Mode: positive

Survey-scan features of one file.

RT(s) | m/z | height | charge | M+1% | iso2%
56 | 132.102 | 1.8e4 | - | - | -
56 | 322.076 | 1.1e4 | - | - | -
56 | 272.960 | 8.7e3 | - | - | -
56 | 304.066 | 4.2e3 | - | - | -
56 | 216.056 | 1.7e4 | 1 | 11 | -
56 | 86.097 | 1.5e4 | - | - | -
56 | 279.092 | 6.4e3 | - | - | -
58 | 236.073 | 1.5e4 | - | - | -
58 | 261.057 | 4.3e3 | - | - | -
58 | 118.123 | 5.3e3 | - | - | -
59 | 176.038 | 2.1e4 | 1 | 8 | -
60 | 268.020 | 4.6e3 | - | - | -
60 | 318.020 | 4.2e3 | - | - | -
61 | 86.097 | 3.1e4 | 1 | 5 | -
61 | 301.143 | 2.3e4 | - | - | -
61 | 432.237 | 2.1e4 | 1 | 16 | -
61 | 347.149 | 2.1e4 | 1 | 16 | -
61 | 319.153 | 1.5e4 | - | - | -
61 | 470.185 | 1.4e4 | 1 | 17 | -
61 | 275.090 | 1.2e4 | - | - | -
61 | 234.065 | 1.0e4 | - | - | -
61 | 399.109 | 9.7e3 | - | - | -
61 | 360.182 | 8.4e3 | 1 | 18 | -
61 | 200.076 | 8.1e3 | - | - | -
61 | 229.087 | 6.6e3 | - | - | -
61 | 364.138 | 5.9e3 | 1 | 14 | -
61 | 454.216 | 5.0e3 | 1 | 24 | -
61 | 232.029 | 4.6e3 | - | - | -
61 | 265.113 | 4.0e3 | 2 | 26 | -
61 | 403.105 | 3.9e3 | - | - | -
61 | 331.172 | 3.9e3 | 1 | 30 | 23
61 | 488.193 | 3.9e3 | - | - | -
61 | 300.006 | 8.0e3 | - | - | -
61 | 292.083 | 5.8e3 | - | - | -
61 | 259.117 | 4.1e3 | - | - | -
61 | 88.953 | 2.4e4 | - | - | -
61 | 77.038 | 1.2e4 | - | - | -
61 | 88.023 | 1.1e4 | - | - | -
61 | 280.097 | 7.7e3 | - | - | -
61 | 297.923 | 7.0e3 | - | - | -
62 | 327.052 | 6.3e3 | - | - | -
62 | 359.042 | 6.2e3 | - | - | -
63 | 385.130 | 4.7e3 | - | - | -
63 | 326.057 | 1.2e4 | 2 | 29 | -
63 | 613.159 | 6.7e3 | - | - | -
63 | 345.030 | 5.3e3 | 2 | 29 | -
63 | 267.056 | 5.0e3 | - | - | -
63 | 165.048 | 4.5e3 | - | - | -
63 | 307.084 | 2.7e4 | 2 | 24 | -
64 | 428.174 | 5.7e3 | - | - | -
65 | 264.144 | 3.9e3 | 2 | 31 | -
65 | 257.975 | 1.0e4 | - | - | -
66 | 189.007 | 4.7e3 | - | - | -
67 | 298.045 | 5.0e3 | - | - | -
68 | 279.092 | 5.2e3 | - | - | -
68 | 195.962 | 5.1e3 | - | - | -
68 | 255.000 | 4.3e3 | - | - | -
69 | 271.154 | 1.3e4 | 2 | 32 | -
69 | 141.958 | 1.9e4 | - | - | -
70 | 139.987 | 3.9e3 | - | - | -
70 | 239.966 | 3.9e3 | - | - | -
71 | 276.143 | 5.5e3 | 1 | 14 | -
71 | 485.197 | 1.3e4 | 1 | 19 | -
72 | 236.070 | 1.9e4 | - | - | -
72 | 173.000 | 4.0e3 | - | - | -
73 | 158.962 | 5.2e3 | - | - | -
73 | 289.926 | 6.3e3 | - | - | -
74 | 218.151 | 7.1e3 | 1 | 13 | -
74 | 154.990 | 7.7e3 | - | - | -
75 | 255.000 | 4.2e3 | - | - | -
75 | 290.086 | 1.3e4 | - | - | -
76 | 136.062 | 2.2e4 | - | - | -
76 | 130.967 | 9.6e3 | - | - | -
78 | 236.073 | 1.9e4 | - | - | -
78 | 130.016 | 4.3e3 | - | - | -
79 | 218.142 | 2.5e4 | - | - | -
80 | 236.070 | 2.0e4 | - | - | -
80 | 257.979 | 1.3e4 | - | - | -
80 | 272.936 | 3.8e3 | - | - | -
80 | 279.092 | 4.9e3 | - | - | -
80 | 239.966 | 4.0e3 | - | - | -
81 | 226.157 | 4.3e3 | 1 | 13 | -
81 | 226.154 | 4.0e3 | 1 | 14 | -
82 | 272.933 | 4.3e3 | - | - | -
83 | 145.001 | 4.8e3 | - | - | -
83 | 239.969 | 4.1e3 | - | - | -
83 | 236.073 | 2.1e4 | - | - | -
83 | 110.008 | 1.6e4 | - | - | -
83 | 220.023 | 1.1e4 | - | - | -
84 | 272.936 | 4.0e3 | - | - | -
84 | 279.092 | 4.9e3 | - | - | -
88 | 159.027 | 1.3e4 | - | - | -
88 | 258.130 | 4.1e3 | - | - | -
88 | 322.054 | 1.1e4 | - | - | -
89 | 284.099 | 2.6e4 | - | - | -
89 | 368.052 | 7.4e3 | - | - | -
89 | 370.027 | 4.3e3 | - | - | -
89 | 574.161 | 3.1e4 | 1 | 20 | -
89 | 119.035 | 7.4e3 | - | - | -
89 | 135.030 | 7.1e3 | - | - | -
89 | 353.041 | 3.7e4 | 1 | 12 | -
89 | 559.392 | 9.4e3 | - | - | -
89 | 193.003 | 6.4e3 | - | - | -
89 | 229.152 | 6.0e3 | - | - | -
89 | 638.109 | 4.2e3 | - | - | -
89 | 154.021 | 4.1e3 | - | - | -
89 | 621.120 | 4.1e3 | 1 | 35 | 12
89 | 388.042 | 4.1e3 | - | - | -
90 | 220.999 | 2.7e4 | - | - | -
90 | 412.077 | 1.1e4 | - | - | -
90 | 371.051 | 1.1e4 | - | - | -
90 | 429.067 | 9.2e3 | 1 | 15 | -
90 | 229.155 | 6.0e3 | - | - | -
90 | 269.086 | 6.8e3 | - | - | -
90 | 483.000 | 6.3e3 | 1 | 21 | -
90 | 237.989 | 4.9e3 | - | - | -
91 | 316.055 | 2.9e4 | - | - | -
91 | 362.890 | 2.5e4 | - | - | -
91 | 88.953 | 1.8e4 | - | - | -
91 | 141.001 | 1.7e4 | - | - | -
91 | 198.941 | 1.5e4 | - | - | -
91 | 77.038 | 1.1e4 | - | - | -
91 | 285.104 | 1.1e4 | - | - | -
91 | 375.195 | 1.0e4 | - | - | -
91 | 188.919 | 9.9e3 | - | - | -
91 | 318.878 | 9.0e3 | - | - | -
91 | 231.909 | 7.2e3 | - | - | -
91 | 151.035 | 6.5e3 | - | - | -
91 | 280.096 | 6.4e3 | - | - | -
91 | 299.042 | 6.0e3 | - | - | -
91 | 368.848 | 5.8e3 | - | - | -
91 | 491.830 | 5.7e3 | - | - | -
91 | 100.112 | 4.8e3 | - | - | -
91 | 467.024 | 4.3e3 | - | - | -
93 | 255.000 | 4.3e3 | - | - | -
94 | 218.151 | 7.3e3 | - | - | -
94 | 236.070 | 2.0e4 | - | - | -
94 | 257.979 | 1.3e4 | - | - | -
94 | 158.961 | 4.9e3 | - | - | -
94 | 254.997 | 4.4e3 | - | - | -
94 | 239.966 | 4.0e3 | - | - | -
95 | 272.936 | 4.2e3 | - | - | -
97 | 274.965 | 5.0e3 | - | - | -
99 | 255.000 | 4.7e3 | - | - | -
99 | 236.073 | 1.7e4 | - | - | -
101 | 357.077 | 3.9e3 | - | - | -
101 | 185.559 | 4.1e3 | - | - | -
103 | 257.975 | 1.4e4 | - | - | -
103 | 291.964 | 4.2e3 | - | - | -
103 | 273.955 | 2.9e4 | - | - | -
103 | 236.070 | 1.9e4 | - | - | -
103 | 220.023 | 1.3e4 | - | - | -
103 | 290.086 | 6.3e3 | - | - | -
103 | 108.536 | 6.0e3 | - | - | -
104 | 204.045 | 4.2e3 | 1 | 21 | -
104 | 160.987 | 1.7e4 | - | - | -
104 | 162.008 | 6.4e3 | - | - | -
104 | 118.123 | 9.6e3 | - | - | -
105 | 203.034 | 2.2e4 | - | - | -
105 | 211.106 | 4.6e3 | - | - | -
105 | 272.933 | 4.6e3 | - | - | -
105 | 128.019 | 2.8e4 | - | - | -
106 | 290.944 | 1.3e4 | - | - | -
106 | 334.023 | 4.6e3 | 2 | 25 | -
106 | 187.056 | 1.4e4 | 1 | 19 | -
106 | 79.018 | 1.2e4 | - | - | -
106 | 334.028 | 4.6e3 | 2 | 26 | -
106 | 262.163 | 3.9e3 | 1 | 15 | -
107 | 137.047 | 3.3e4 | 1 | 6 | -
107 | 275.073 | 2.5e4 | - | - | -
107 | 134.117 | 1.9e4 | 1 | 6 | -
107 | 291.051 | 1.3e4 | - | - | -
107 | 275.077 | 2.7e4 | - | - | -
107 | 159.027 | 7.7e3 | - | - | -
107 | 293.072 | 5.5e3 | - | - | -
107 | 250.080 | 4.5e3 | - | - | -
108 | 920.270 | 4.6e3 | 2 | 72 | -
108 | 309.165 | 4.4e3 | 2 | 34 | -
108 | 328.142 | 3.9e3 | - | - | -
108 | 177.954 | 4.1e3 | - | - | -
109 | 285.667 | 9.0e3 | 2 | 31 | -
109 | 294.045 | 1.6e4 | 2 | 25 | -
109 | 549.133 | 1.2e4 | 1 | 22 | -
109 | 412.255 | 8.3e3 | 1 | 24 | -
109 | 417.207 | 7.7e3 | 2 | 39 | -
109 | 570.323 | 5.9e3 | 1 | 26 | -
109 | 414.270 | 5.1e3 | 1 | 22 | -
109 | 304.641 | 4.4e3 | 2 | 31 | -
109 | 438.089 | 4.0e3 | - | - | -
110 | 436.252 | 9.1e3 | 1 | 22 | -
110 | 239.969 | 4.3e3 | - | - | -
110 | 258.130 | 4.5e3 | - | - | -
111 | 192.065 | 1.3e4 | 1 | 11 | -
111 | 167.012 | 8.6e3 | - | - | -
111 | 146.059 | 8.0e3 | - | - | -
111 | 209.091 | 6.8e3 | - | - | -
111 | 239.966 | 4.8e3 | - | - | -
111 | 351.164 | 2.4e4 | 2 | 31 | -
112 | 370.137 | 7.4e3 | 2 | 38 | -
112 | 334.517 | 4.0e3 | - | - | -
